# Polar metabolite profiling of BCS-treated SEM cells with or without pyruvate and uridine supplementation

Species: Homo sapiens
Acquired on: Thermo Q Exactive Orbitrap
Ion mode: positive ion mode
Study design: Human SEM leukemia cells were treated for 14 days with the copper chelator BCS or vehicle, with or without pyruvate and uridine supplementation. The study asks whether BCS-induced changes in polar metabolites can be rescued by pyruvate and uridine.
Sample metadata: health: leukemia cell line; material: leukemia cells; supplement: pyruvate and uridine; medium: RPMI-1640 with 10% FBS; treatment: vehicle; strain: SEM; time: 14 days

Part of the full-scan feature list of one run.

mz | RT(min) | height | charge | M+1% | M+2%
331.146 | 3.99 | 1.3e5 | - | - | -
140.107 | 3.99 | 9.6e4 | - | - | -
115.050 | 3.99 | 7.7e4 | - | - | -
283.189 | 3.99 | 5.7e4 | - | - | -
268.103 | 3.99 | 4.6e4 | - | - | -
533.442 | 3.99 | 4.5e4 | - | - | -
195.137 | 3.99 | 4.2e4 | - | - | -
175.082 | 4.02 | 3.4e5 | - | - | -
230.065 | 4.02 | 3.0e5 | 1 | 12 | -
289.054 | 4.02 | 1.0e5 | - | - | -
103.050 | 4.02 | 8.7e4 | - | - | -
870.937 | 4.02 | 6.0e4 | - | - | -
212.055 | 4.02 | 5.3e4 | - | - | -
243.060 | 4.02 | 4.0e4 | - | - | -
449.979 | 4.04 | 1.3e5 | - | - | -
162.076 | 4.04 | 5.5e4 | - | - | -
141.091 | 4.04 | 5.0e4 | - | - | -
446.233 | 4.04 | 4.9e4 | - | - | -
144.174 | 4.04 | 4.1e4 | - | - | -
150.112 | 4.06 | 1.9e5 | - | - | -
280.161 | 4.06 | 5.4e4 | - | - | -
185.117 | 4.06 | 5.0e4 | - | - | -
230.247 | 4.06 | 4.1e4 | - | - | -
446.017 | 4.09 | 2.0e5 | - | - | -
151.086 | 4.09 | 8.4e4 | - | - | -
197.128 | 4.09 | 7.0e4 | - | - | -
257.112 | 4.09 | 5.1e4 | - | - | -
136.075 | 4.09 | 4.4e4 | - | - | -
509.921 | 4.11 | 3.0e5 | - | - | -
239.065 | 4.11 | 2.8e5 | - | - | -
474.007 | 4.11 | 2.3e5 | 1 | 27 | -
289.091 | 4.11 | 2.2e5 | - | - | -
155.045 | 4.11 | 1.5e5 | - | - | -
154.049 | 4.11 | 1.2e5 | - | - | -
215.066 | 4.11 | 8.5e4 | - | - | -
90.547 | 4.11 | 6.6e4 | - | - | -
283.174 | 4.11 | 5.2e4 | - | - | -
137.045 | 4.11 | 4.9e4 | - | - | -
166.086 | 4.11 | 4.8e4 | - | - | -
285.205 | 4.11 | 3.9e4 | - | - | -
218.081 | 4.11 | 3.9e4 | - | - | -
411.942 | 4.14 | 2.0e5 | - | - | -
447.011 | 4.14 | 9.1e4 | - | - | -
257.062 | 4.14 | 7.7e4 | - | - | -
211.071 | 4.14 | 6.5e4 | - | - | -
191.067 | 4.14 | 5.0e4 | - | - | -
248.169 | 4.14 | 4.6e4 | - | - | -
168.138 | 4.14 | 4.1e4 | - | - | -
445.725 | 4.16 | 9.0e4 | - | - | -
758.211 | 4.16 | 5.7e4 | - | - | -
282.115 | 4.16 | 5.2e4 | - | - | -
461.204 | 4.16 | 5.1e4 | - | - | -
161.066 | 4.16 | 5.1e4 | - | - | -
167.033 | 4.16 | 4.9e4 | - | - | -
162.112 | 4.16 | 3.9e4 | - | - | -
74.060 | 4.19 | 2.8e5 | - | - | -
279.092 | 4.19 | 4.9e4 | - | - | -
381.168 | 4.19 | 4.5e4 | - | - | -
434.331 | 4.19 | 4.4e4 | - | - | -
446.225 | 4.21 | 1.1e5 | - | - | -
173.055 | 4.21 | 6.9e4 | - | - | -
152.128 | 4.21 | 5.8e4 | - | - | -
388.251 | 4.21 | 5.0e4 | - | - | -
212.954 | 4.21 | 4.2e4 | - | - | -
446.008 | 4.23 | 5.1e5 | - | - | -
449.966 | 4.23 | 4.5e5 | 1 | 24 | -
111.493 | 4.23 | 1.4e5 | - | - | -
112.039 | 4.23 | 1.0e5 | - | - | -
502.003 | 4.23 | 8.5e4 | - | - | -
114.055 | 4.23 | 8.0e4 | - | - | -
368.423 | 4.23 | 6.1e4 | - | - | -
133.076 | 4.23 | 4.4e4 | - | - | -
172.169 | 4.23 | 4.0e4 | - | - | -
841.939 | 4.26 | 4.8e5 | 1 | 43 | 33
130.049 | 4.26 | 4.3e5 | - | - | -
338.340 | 4.26 | 3.9e5 | - | - | -
569.170 | 4.26 | 8.0e4 | - | - | -
90.108 | 4.26 | 7.1e4 | - | - | -
81.044 | 4.26 | 5.7e4 | - | - | -
188.128 | 4.26 | 5.6e4 | - | - | -
211.096 | 4.26 | 5.3e4 | - | - | -
459.973 | 4.26 | 5.3e4 | - | - | -
265.062 | 4.26 | 4.6e4 | - | - | -
180.101 | 4.26 | 4.5e4 | - | - | -
233.174 | 4.26 | 4.4e4 | - | - | -
283.189 | 4.26 | 4.4e4 | - | - | -
418.946 | 4.26 | 4.0e4 | - | - | -
335.104 | 4.28 | 1.6e5 | - | - | -
164.055 | 4.28 | 6.5e4 | - | - | -
830.898 | 4.28 | 5.9e4 | - | - | -
137.096 | 4.28 | 5.0e4 | - | - | -
253.179 | 4.28 | 4.0e4 | - | - | -
127.039 | 4.31 | 2.0e5 | - | - | -
158.190 | 4.31 | 1.8e5 | - | - | -
403.302 | 4.31 | 8.3e4 | - | - | -
79.021 | 4.31 | 5.7e4 | - | - | -
430.946 | 4.31 | 5.3e4 | - | - | -
228.122 | 4.31 | 4.8e4 | - | - | -
814.966 | 4.31 | 4.5e4 | - | - | -
119.085 | 4.31 | 4.3e4 | - | - | -
